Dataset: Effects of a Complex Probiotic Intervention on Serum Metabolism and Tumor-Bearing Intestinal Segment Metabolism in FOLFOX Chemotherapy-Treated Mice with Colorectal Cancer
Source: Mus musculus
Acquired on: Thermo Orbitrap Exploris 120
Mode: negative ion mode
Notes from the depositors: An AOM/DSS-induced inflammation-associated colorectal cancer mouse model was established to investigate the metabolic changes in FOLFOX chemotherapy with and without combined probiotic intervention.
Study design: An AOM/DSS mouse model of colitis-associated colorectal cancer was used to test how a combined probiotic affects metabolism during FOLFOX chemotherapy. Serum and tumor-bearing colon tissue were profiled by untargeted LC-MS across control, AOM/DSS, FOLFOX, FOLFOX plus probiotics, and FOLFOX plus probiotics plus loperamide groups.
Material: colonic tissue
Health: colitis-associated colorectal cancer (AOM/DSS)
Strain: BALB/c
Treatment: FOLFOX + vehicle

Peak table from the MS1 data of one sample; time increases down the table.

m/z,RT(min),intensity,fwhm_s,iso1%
344.957,3.30,6.2e5,3,-
442.991,3.30,6.0e5,3,-
672.968,3.30,4.3e5,3,-
360.988,3.30,4.3e5,4,-
548.955,3.30,3.8e5,2,-
485.001,3.30,3.6e5,3,-
402.999,3.30,3.6e5,3,-
389.999,3.30,3.5e5,3,-
447.033,3.30,3.5e5,3,-
466.952,3.30,3.2e5,3,-
524.994,3.30,3.2e5,2,-
606.940,3.30,2.3e5,5,-
545.012,3.30,2.3e5,4,-
384.949,3.30,2.3e5,3,-
524.937,3.30,2.1e5,3,-
567.005,3.30,1.8e5,3,-
175.072,3.30,1.7e5,7,-
688.940,3.30,1.6e5,8,-
302.947,3.30,1.5e5,3,-
630.958,3.32,2.9e5,3,-
553.957,3.32,1.3e5,14,-
860.936,3.32,8.7e4,13,-
346.017,3.33,2.9e5,17,-
170.043,3.33,2.7e5,5,-
652.436,3.33,1.2e5,11,-
750.978,3.33,1.2e5,9,-
400.031,3.34,4.9e5,3,-
586.018,3.34,4.3e5,5,-
274.039,3.34,3.7e5,3,-
504.016,3.34,3.7e5,4,-
204.970,3.34,3.6e5,12,-
551.484,3.34,3.5e5,5,-
422.013,3.34,2.7e5,4,-
510.483,3.34,2.4e5,4,-
646.457,3.34,2.3e5,5,41
657.448,3.34,1.7e5,5,-
270.941,3.34,1.6e5,10,-
616.446,3.34,1.5e5,5,-
340.010,3.34,1.3e5,3,-
540.493,3.34,1.3e5,3,-
609.980,3.34,1.3e5,5,-
916.009,3.34,1.3e5,4,-
171.027,3.34,1.2e5,7,-
575.445,3.34,1.1e5,3,-
711.421,3.34,9.9e4,5,-
635.467,3.34,9.3e4,3,-
534.444,3.34,9.1e4,4,-
688.450,3.34,8.4e4,3,-
551.986,3.34,7.7e4,5,-
155.032,3.34,6.8e4,3,-
581.996,3.34,6.8e4,5,-
564.037,3.35,8.9e5,5,18
234.046,3.35,8.1e5,4,-
540.075,3.35,7.7e5,4,23
482.034,3.35,7.3e5,4,16
283.112,3.35,6.9e5,3,-
728.042,3.35,6.7e5,5,20
562.057,3.35,6.1e5,4,-
152.044,3.35,6.0e5,4,-
127.001,3.35,5.4e5,6,-
215.039,3.35,5.1e5,4,-
622.078,3.35,4.9e5,4,22
668.021,3.35,4.5e5,4,-
246.108,3.35,4.5e5,5,-
670.001,3.35,4.3e5,5,20
752.003,3.35,3.8e5,4,36
158.009,3.35,3.5e5,3,-
365.115,3.35,3.5e5,3,-
634.476,3.35,3.4e5,5,-
447.118,3.35,3.3e5,3,-
810.045,3.35,3.2e5,4,-
604.466,3.35,3.1e5,5,-
529.121,3.35,3.0e5,3,-
750.025,3.35,2.9e5,4,-
622.496,3.35,2.8e5,5,42
717.087,3.35,2.7e5,3,-
834.007,3.35,2.6e5,3,-
704.081,3.35,2.6e5,4,-
469.099,3.35,2.6e5,3,-
587.997,3.35,2.5e5,3,-
281.107,3.35,2.4e5,6,-
605.455,3.35,2.4e5,5,-
213.016,3.35,2.3e5,3,-
551.102,3.35,2.2e5,3,-
644.060,3.35,2.1e5,3,-
580.505,3.35,2.1e5,4,-
693.962,3.35,2.0e5,3,-
563.465,3.35,2.0e5,6,-
611.123,3.35,1.9e5,3,-
711.003,3.35,1.9e5,3,-
635.085,3.35,1.8e5,3,-
775.966,3.35,1.7e5,4,-
730.019,3.35,1.7e5,3,-
629.000,3.35,1.7e5,3,-
892.048,3.35,1.7e5,3,-
704.499,3.35,1.6e5,5,-
691.983,3.35,1.6e5,5,-
539.503,3.35,1.4e5,4,-
624.057,3.35,1.4e5,3,-
185.020,3.35,1.4e5,4,-
639.990,3.35,1.4e5,4,-
699.023,3.35,1.3e5,3,-
699.440,3.35,1.3e5,5,-
835.986,3.35,1.2e5,3,-
564.453,3.35,1.2e5,5,-
698.449,3.35,1.2e5,5,-
798.482,3.35,1.1e5,3,-
634.976,3.35,1.1e5,4,-
857.970,3.35,1.1e5,3,-
773.986,3.35,1.1e5,5,-
669.016,3.35,1.1e5,3,-
214.044,3.35,1.0e5,3,-
832.029,3.35,1.0e5,3,-
727.471,3.35,1.0e5,5,-
998.013,3.35,1.0e5,3,-
676.468,3.35,9.5e4,4,-
812.023,3.35,9.0e4,3,-
974.052,3.35,8.6e4,3,-
753.983,3.35,8.1e4,4,-
659.004,3.35,8.0e4,6,-
337.234,3.35,7.6e4,4,-
669.428,3.35,6.7e4,8,-
470.031,3.36,3.5e5,13,25
592.485,3.36,3.5e5,5,40
122.022,3.36,3.5e5,9,-
633.487,3.36,3.1e5,5,-
593.474,3.36,2.9e5,5,40
675.478,3.36,2.6e5,5,49
581.494,3.36,2.4e5,5,-
645.468,3.36,2.3e5,5,-
663.498,3.36,2.2e5,5,44
716.480,3.36,2.2e5,5,45
728.459,3.36,2.0e5,4,-
687.458,3.36,1.9e5,5,47
674.489,3.36,1.7e5,5,-
686.469,3.36,1.7e5,5,-
715.036,3.36,1.7e5,13,-
621.506,3.36,1.4e5,5,-
160.025,3.36,1.4e5,3,-
681.457,3.36,1.1e5,11,-
715.491,3.36,1.0e5,4,-
810.463,3.36,9.6e4,3,-
553.008,3.36,9.0e4,6,-
717.470,3.36,8.8e4,5,-
640.948,3.36,7.4e4,11,-
752.422,3.36,7.0e4,3,-
710.430,3.36,6.8e4,6,-
552.473,3.37,1.7e5,5,-
745.500,3.37,1.3e5,5,-
700.955,3.37,1.3e5,9,-
757.481,3.37,1.2e5,5,-
781.442,3.37,9.4e4,3,-
557.951,3.38,5.7e5,11,-
638.945,3.38,5.0e5,14,-
622.914,3.38,4.8e5,11,-
528.930,3.38,3.2e5,10,-
428.020,3.38,2.8e5,16,-
556.942,3.38,2.7e5,11,-
802.951,3.38,2.6e5,13,-
581.912,3.38,2.4e5,10,-
630.929,3.38,2.3e5,8,-
659.948,3.38,1.9e5,7,48
558.453,3.38,1.7e5,11,-
646.875,3.38,1.5e5,10,-
810.881,3.38,1.4e5,11,-
487.929,3.38,1.3e5,9,-
507.925,3.38,1.3e5,11,-
413.289,3.38,1.2e5,146,-
474.939,3.38,1.1e5,23,-
635.961,3.38,1.0e5,14,-
463.968,3.38,1.0e5,12,-
605.956,3.38,8.6e4,5,-
537.447,3.38,8.5e4,7,-
412.990,3.38,7.4e4,18,-
593.893,3.38,7.0e4,8,-
286.973,3.39,5.7e5,12,-
704.916,3.39,4.8e5,11,18
610.933,3.39,3.4e5,11,-
536.946,3.39,3.3e5,9,-
663.915,3.39,2.8e5,10,-
658.972,3.39,2.6e5,14,-
483.964,3.39,2.3e5,11,-
589.927,3.39,2.2e5,9,-
495.944,3.39,2.0e5,7,-
826.911,3.39,1.8e5,12,52
728.878,3.39,1.7e5,11,-
671.932,3.39,1.7e5,7,-
745.918,3.39,1.7e5,10,-
640.456,3.39,1.5e5,10,-
892.885,3.39,1.3e5,10,-
642.910,3.39,1.2e5,7,-
634.895,3.39,1.2e5,9,-
578.449,3.39,1.2e5,11,-
619.450,3.39,1.1e5,10,-
688.975,3.39,1.1e5,10,-
683.910,3.39,1.1e5,8,-
712.931,3.39,1.0e5,9,-
753.936,3.39,9.8e4,11,-
741.956,3.39,8.9e4,5,-
1008.968,3.39,8.8e4,11,-
